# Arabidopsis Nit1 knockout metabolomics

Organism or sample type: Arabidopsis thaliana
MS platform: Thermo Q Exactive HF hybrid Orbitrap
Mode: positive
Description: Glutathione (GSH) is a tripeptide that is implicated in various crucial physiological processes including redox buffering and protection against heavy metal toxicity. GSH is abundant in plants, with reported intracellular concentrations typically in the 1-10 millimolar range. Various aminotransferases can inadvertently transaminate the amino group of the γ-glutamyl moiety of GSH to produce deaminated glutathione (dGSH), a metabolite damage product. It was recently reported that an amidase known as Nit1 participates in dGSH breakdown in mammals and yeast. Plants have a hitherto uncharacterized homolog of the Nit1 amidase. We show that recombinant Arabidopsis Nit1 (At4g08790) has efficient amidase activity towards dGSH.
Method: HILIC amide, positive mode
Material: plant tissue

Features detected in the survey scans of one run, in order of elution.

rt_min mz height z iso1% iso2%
4.56 282.098 1.2e6 1 16 -
4.56 280.139 1.2e6 - - -
4.57 130.159 3.4e6 - - -
4.57 166.073 2.6e6 1 7 -
4.58 317.064 3.3e6 1 15 6
4.58 301.090 1.2e6 1 10 -
4.59 117.055 1.2e6 - - -
4.60 279.108 1.5e6 1 12 -
4.61 221.121 1.2e6 1 10 -
4.62 296.134 5.9e6 1 12 -
4.63 150.078 1.4e6 1 7 -
4.63 124.039 7.1e6 - - -
4.63 289.126 4.9e6 1 13 -
4.63 305.100 3.1e6 - - -
4.63 361.197 2.0e6 1 16 -
4.64 267.144 6.7e6 1 13 -
4.64 284.171 5.5e6 1 11 -
4.64 379.096 5.0e6 1 18 3
4.64 162.055 3.2e6 - - -
4.64 130.159 3.0e6 - - -
4.64 233.059 2.5e6 1 8 -
4.64 87.081 2.0e6 - - -
4.64 319.079 1.9e6 1 12 -
4.64 303.105 1.3e6 1 14 -
4.64 228.087 1.0e6 - - -
4.64 181.053 9.8e5 - - -
4.66 230.139 2.5e6 1 11 -
4.66 99.044 2.0e6 - - -
4.66 85.029 1.2e6 - - -
4.66 197.081 9.7e5 - - -
4.67 210.061 2.6e6 1 7 -
4.67 259.079 1.7e6 - - -
4.67 275.053 1.6e6 - - -
4.67 180.087 1.3e6 - - -
4.69 404.192 4.7e6 1 21 4
4.69 237.097 2.1e6 1 7 -
4.69 145.050 1.6e6 - - -
4.69 163.060 1.2e6 - - -
4.69 85.029 1.2e6 - - -
4.70 102.128 6.6e6 1 7 -
4.70 99.044 5.9e6 1 5 -
4.70 348.202 4.4e6 1 19 -
4.70 138.128 3.9e6 - - -
4.70 278.124 3.5e6 1 12 -
4.70 218.103 3.1e6 1 9 -
4.70 540.245 3.1e6 1 30 -
4.70 503.322 2.4e6 1 23 -
4.70 366.213 2.1e6 1 18 38
4.70 186.149 2.1e6 1 10 -
4.70 378.177 1.6e6 1 16 -
4.70 386.109 1.5e6 1 20 -
4.70 219.102 1.3e6 - - -
4.70 436.123 1.2e6 1 25 18
4.70 92.037 1.1e6 - - -
4.70 261.097 1.1e6 - - -
4.70 383.077 9.7e5 - - -
4.73 118.082 5.9e6 - - -
4.73 478.124 2.9e6 1 17 12
4.73 377.175 2.0e6 - - -
4.73 116.079 1.4e6 - - -
4.73 464.280 1.3e6 1 24 -
4.73 487.212 1.1e6 - - -
4.73 465.264 1.1e6 1 27 -
4.73 308.132 9.5e5 - - -
4.75 100.076 8.4e6 - - -
4.75 306.101 2.6e6 - - -
4.75 400.161 2.5e6 - - -
4.76 286.129 1.1e6 - - -
4.76 293.099 3.6e6 1 9 7
4.76 399.217 2.2e6 1 14 -
4.77 60.081 1.8e6 - - -
4.77 124.087 1.1e6 - - -
4.78 224.092 3.2e6 - - -
4.78 142.086 2.9e6 1 6 -
4.78 318.155 1.1e6 - - -
4.79 158.027 5.0e6 - - -
4.79 267.098 2.5e6 - - -
4.80 104.126 3.5e6 - - -
4.80 328.197 1.8e6 - - -
4.80 103.058 1.0e6 - - -
4.81 305.121 8.0e6 1 12 -
4.81 321.095 5.2e6 1 11 7
4.81 121.086 4.0e6 - - -
4.81 137.046 2.2e6 - - -
4.81 387.142 1.0e6 - - -
4.81 327.177 9.7e5 - - -
4.82 352.160 1.7e6 - - -
4.83 103.815 2.7e6 - - -
4.84 104.399 3.2e6 - - -
4.84 103.816 3.3e6 - - -
4.84 102.821 2.8e6 - - -
4.84 105.417 2.7e6 - - -
4.86 425.121 7.0e6 1 21 -
4.86 570.219 3.0e6 1 31 -
4.86 350.145 1.8e6 - - -
4.86 92.037 1.3e6 - - -
4.86 270.203 9.8e5 - - -
4.86 409.147 3.3e6 1 20 -
4.86 171.065 1.4e6 - - -
4.86 108.132 1.4e6 - - -
4.87 102.821 2.7e6 - - -
4.87 354.176 2.2e6 - - -
4.87 207.207 1.2e6 - - -
4.88 373.129 5.8e6 - - -
4.88 355.118 1.5e6 - - -
4.90 102.128 7.3e6 - - -
4.90 289.126 2.0e6 - - -
4.90 305.100 1.9e6 - - -
4.90 374.132 9.4e5 - - -
4.91 433.113 6.6e6 1 21 -
4.91 284.171 3.6e6 1 18 -
4.91 104.116 2.7e6 - - -
4.91 720.554 2.2e6 1 56 -
4.91 86.097 2.1e6 - - -
4.91 103.815 1.7e6 - - -
4.91 392.075 1.6e6 - - -
4.91 376.101 1.2e6 - - -
4.91 148.061 1.2e6 - - -
4.92 114.066 2.9e6 - - -
4.93 267.144 2.6e6 1 23 -
4.93 176.110 2.1e6 - - -
4.93 86.097 1.9e6 - - -
4.93 287.056 1.6e6 - - -
4.93 338.164 1.0e6 - - -
4.93 319.145 9.5e5 - - -
4.94 371.145 6.2e6 1 22 -
4.94 326.124 3.9e6 1 16 -
4.94 192.066 3.8e6 1 12 -
4.94 88.076 3.0e6 - - -
4.94 207.105 3.0e6 1 14 -
4.94 231.134 2.2e6 - - -
4.94 207.065 1.8e6 - - -
4.94 189.095 1.6e6 - - -
4.94 188.128 1.5e6 - - -
4.94 600.229 1.3e6 1 46 -
4.94 230.139 1.2e6 - - -
4.95 146.060 1.6e6 - - -
4.95 156.102 1.3e6 - - -
4.95 128.107 9.4e5 - - -
4.96 100.112 5.1e6 - - -
4.96 526.192 1.1e6 - - -
4.96 153.128 3.4e6 - - -
4.96 124.112 3.2e6 - - -
4.96 516.180 3.1e6 1 26 -
4.96 204.088 2.8e6 - - -
4.96 481.135 2.0e6 - - -
4.96 436.223 1.1e6 - - -
4.96 322.129 9.4e5 - - -
4.97 464.108 1.2e6 - - -
4.98 104.125 3.6e6 - - -
4.98 104.098 3.0e6 - - -
4.98 314.181 2.1e6 1 18 -
4.98 339.119 1.1e6 - - -
5.01 177.066 2.7e6 - - -
5.01 495.150 1.2e6 - - -
5.01 102.821 3.8e6 - - -
5.01 105.416 3.7e6 - - -
5.01 478.124 3.5e6 1 28 -
5.01 207.207 3.1e6 - - -
5.01 60.081 2.1e6 - - -
5.02 416.433 5.0e6 - - -
5.02 138.128 5.0e6 - - -
5.02 218.103 4.3e6 - - -
5.02 104.399 3.6e6 - - -
5.02 103.815 3.5e6 - - -
5.02 103.533 9.6e5 - - -
5.04 103.816 2.1e6 - - -
5.04 108.132 1.6e6 - - -
5.04 355.118 1.5e6 - - -
5.05 373.128 4.0e6 1 24 -
5.06 104.114 4.3e6 - - -
5.06 104.119 2.1e6 - - -
5.06 104.400 1.9e6 - - -
5.06 105.114 1.5e6 - - -
5.06 474.234 1.3e6 1 26 -
5.08 104.113 7.7e6 - - -
5.08 661.243 1.4e6 - - -
5.08 130.159 1.3e6 - - -
5.08 364.172 6.2e6 - - -
5.08 399.216 4.2e6 1 17 -
5.08 377.161 3.2e6 1 17 -
5.08 393.135 2.6e6 1 16 -
5.08 158.154 2.4e6 1 10 -
5.08 85.076 1.9e6 - - -
5.08 111.092 1.5e6 - - -
5.08 600.229 1.3e6 - - -
5.09 466.219 2.6e6 1 31 -
5.09 400.237 2.2e6 1 28 -
5.09 366.196 1.6e6 - - -
5.09 146.980 1.5e6 - - -
5.10 175.115 3.9e6 1 9 -
5.10 516.180 3.7e6 1 30 -
5.10 433.113 3.3e6 1 25 -
5.10 144.982 3.2e6 - - -
5.10 160.085 1.3e6 - - -
5.11 100.076 8.4e6 - - -
5.11 70.065 6.1e6 1 3 -
5.11 72.081 1.3e6 - - -
5.11 436.224 9.9e5 - - -
5.12 365.192 8.5e6 - - -
5.12 140.071 5.0e6 1 9 -
5.12 639.261 1.1e6 1 26 -
5.12 116.071 4.9e6 1 7 57
5.12 176.111 3.4e6 - - -
5.13 196.046 2.7e6 - - -
5.14 70.065 5.9e6 1 3 -
5.14 117.057 2.2e6 - - -
5.15 124.112 3.4e6 1 8 -
5.15 464.108 1.5e6 1 17 -
5.16 481.135 3.0e6 1 18 11
5.16 204.088 2.7e6 - - -
5.16 112.076 6.2e6 - - -
5.16 353.171 1.4e6 1 28 -
5.16 104.104 1.0e6 - - -
5.17 249.116 1.4e6 - - -
5.18 102.128 4.6e6 - - -
5.18 301.140 1.6e6 1 18 -
5.19 302.124 4.3e6 - - -
5.19 293.117 3.8e6 1 14 7
5.19 188.128 1.1e6 1 12 -
5.20 100.076 8.0e6 - - -
5.20 212.113 1.9e6 - - -
5.20 506.166 2.5e6 1 28 3
5.21 153.127 3.4e6 - - -
5.21 326.124 1.6e6 - - -
5.22 457.207 2.6e6 1 25 -
5.22 191.143 2.4e6 1 15 -
5.22 209.154 1.7e6 - - -
5.22 163.060 1.6e6 - - -
5.22 284.134 1.6e6 1 15 -
5.22 133.101 1.5e6 1 10 -
5.22 137.096 9.7e5 - - -
5.22 420.223 9.6e5 1 23 -
5.23 520.340 4.0e6 1 25 -
5.23 208.083 2.6e6 1 8 9
5.23 474.234 1.6e6 1 22 -
5.23 525.364 1.3e6 1 33 -
5.23 308.134 7.1e6 1 14 3
5.23 132.048 6.0e6 1 4 4
5.23 213.036 5.8e6 1 6 10
5.23 162.055 4.2e6 - - -
5.23 252.090 1.8e6 - - -
5.23 513.120 1.2e6 - - -
5.25 145.050 1.4e6 - - -
5.25 85.028 1.3e6 - - -
5.25 73.065 2.1e6 - - -
5.25 166.072 2.0e6 1 4 -
5.25 97.029 9.6e5 - - -
5.26 270.155 8.6e6 1 12 2
5.26 117.057 7.6e6 1 8 -
5.26 177.048 5.5e6 1 8 -
5.26 558.191 5.2e6 1 29 6
5.26 513.133 4.3e6 1 20 9
5.26 319.144 4.2e6 1 22 -
5.26 518.324 3.2e6 1 24 -
5.26 147.055 3.1e6 - - -
5.26 189.048 2.4e6 1 12 -
5.26 381.112 2.2e6 1 25 -
5.26 99.778 2.1e6 - - -
5.26 96.044 2.1e6 - - -
5.26 145.052 1.7e6 - - -
5.26 132.045 1.3e6 - - -
5.26 99.781 1.2e6 - - -
5.26 162.037 1.2e6 - - -
5.26 144.068 1.1e6 - - -
5.26 219.059 1.1e6 - - -
5.26 155.060 1.0e6 - - -
5.26 129.057 9.8e5 - - -
5.29 127.039 3.5e6 - - -
5.29 368.228 3.5e6 1 19 -
5.29 207.105 1.2e6 - - -
5.29 289.092 5.9e6 1 14 -
5.29 448.182 1.9e6 1 25 -
5.29 383.218 1.7e6 1 20 -
5.29 175.079 1.6e6 - - -
5.29 269.102 1.3e6 1 20 -
5.29 404.195 1.2e6 1 21 -
5.29 532.218 1.0e6 1 38 -
5.30 162.095 8.0e6 1 8 4
5.30 324.148 3.4e6 1 16 8
5.30 193.090 2.0e6 1 11 -
5.30 113.071 9.7e5 - - -
5.31 100.076 8.1e6 - - -
5.31 96.044 7.8e6 1 5 -
5.31 88.076 3.1e6 - - -
5.31 314.181 1.6e6 1 16 -
5.31 350.127 1.2e6 1 14 -
5.31 428.160 1.2e6 - - -
5.31 225.149 1.0e6 1 14 -
5.31 275.110 1.0e6 - - -
5.31 83.060 9.7e5 - - -
5.32 190.072 1.8e6 - - -
5.32 110.097 1.6e6 - - -
5.32 467.119 1.3e6 - - -
5.32 394.208 1.1e6 1 17 -
5.34 169.257 6.0e6 1 4 -
5.34 513.121 6.0e6 1 21 10
5.34 287.124 5.2e6 1 11 -
5.34 520.340 5.2e6 1 25 -
5.34 346.150 4.1e6 1 16 -
5.34 496.094 2.1e6 1 26 -
5.34 170.118 2.0e6 - - -
5.34 66.116 1.8e6 - - -
5.34 68.130 1.3e6 - - -
5.34 105.034 9.9e5 - - -
5.35 516.171 3.6e6 1 25 7
5.35 84.126 1.1e6 - - -
5.36 496.340 5.7e6 1 27 6
5.36 464.213 5.2e6 1 21 -
5.36 102.128 3.6e6 - - -
5.36 118.065 2.2e6 - - -
5.36 101.060 1.5e6 - - -
5.36 294.097 1.3e6 1 17 -
5.36 181.122 1.2e6 - - -
5.38 518.325 3.6e6 1 25 -
5.38 303.105 2.0e6 1 12 -
5.38 239.150 1.4e6 - - -
5.38 76.076 1.0e6 - - -
5.39 298.150 7.2e6 1 12 2
5.39 232.129 2.3e6 1 10 -
5.39 807.345 2.2e6 1 49 12
5.40 81.045 4.4e6 1 6 -
5.40 252.109 1.1e6 - - -
5.41 134.081 6.8e6 1 5 -
5.41 144.066 2.4e6 1 6 -
5.41 174.113 1.2e6 1 16 -
5.41 310.147 5.1e6 1 18 5
5.42 99.055 5.8e6 - - -
5.43 363.069 4.9e6 1 19 -
5.43 385.124 2.6e6 - - -
5.43 531.128 2.3e6 1 30 -
5.43 703.149 1.6e6 1 39 -
5.43 719.122 1.2e6 - - -
5.44 138.091 8.5e6 1 15 -
5.44 480.177 1.1e6 - - -
5.45 90.091 3.9e6 - - -
5.45 234.124 1.5e6 1 13 -
5.46 499.105 4.5e6 1 28 -
5.46 366.178 1.3e6 - - -
5.47 175.039 7.1e6 1 8 -
5.47 89.526 6.5e6 - - -
5.47 147.044 5.8e6 1 10 -
5.47 479.175 5.0e6 - - -
5.47 89.528 3.9e6 - - -
5.47 91.054 3.8e6 1 5 -
5.47 119.049 3.3e6 1 5 -
5.47 340.079 3.0e6 - - -
5.47 191.049 2.5e6 - - -
5.47 225.076 2.2e6 - - -
5.47 482.079 1.8e6 1 10 -
5.47 161.100 1.7e6 - - -
5.47 154.086 1.2e6 - - -
5.47 175.148 1.0e6 - - -
5.47 89.777 1.0e6 - - -
5.47 316.139 9.5e5 - - -
5.47 399.140 7.1e6 1 18 -
5.47 253.128 6.2e6 - - -
5.47 126.066 1.7e6 - - -
5.47 460.145 1.1e6 1 14 -
5.47 306.109 1.1e6 - - -
5.48 270.155 7.8e6 1 13 2
5.48 96.081 3.3e6 - - -
5.48 120.066 1.4e6 - - -
5.49 414.162 1.7e6 1 18 -
5.49 174.055 1.5e6 - - -
5.49 163.087 1.2e6 - - -
5.49 287.124 5.7e6 1 14 -
5.49 125.071 1.1e6 - - -
5.49 97.029 1.0e6 - - -
5.49 115.050 9.8e5 - - -
5.49 92.037 9.7e5 - - -
5.50 344.117 5.5e6 1 18 -
5.50 146.063 4.3e6 1 6 -
5.50 133.061 2.3e6 - - -
5.50 103.054 9.7e5 - - -
5.51 96.081 6.4e6 1 6 -
5.51 453.103 4.7e6 1 16 13
5.51 118.065 2.6e6 1 11 -
5.51 436.077 2.2e6 1 19 13
5.51 145.050 1.9e6 - - -
5.51 85.028 1.3e6 - - -
5.51 163.060 9.8e5 - - -
5.52 191.143 4.3e6 1 11 -
5.52 647.272 4.3e6 1 39 10
5.52 229.107 1.7e6 1 19 -
5.52 457.207 1.4e6 - - -
5.52 406.171 1.2e6 - - -
5.52 395.131 1.0e6 - - -
5.53 148.079 4.6e6 - - -
5.53 532.218 4.0e6 1 30 -
5.53 310.132 1.7e6 - - -
5.53 320.134 1.2e6 - - -
5.53 328.161 1.2e6 - - -
5.54 74.071 2.2e6 - - -
5.54 245.150 1.4e6 - - -
5.54 116.107 1.3e6 - - -
5.54 352.197 1.6e6 - - -
5.54 159.051 1.1e6 - - -
5.54 84.081 9.5e5 - - -
5.55 127.123 3.1e6 - - -
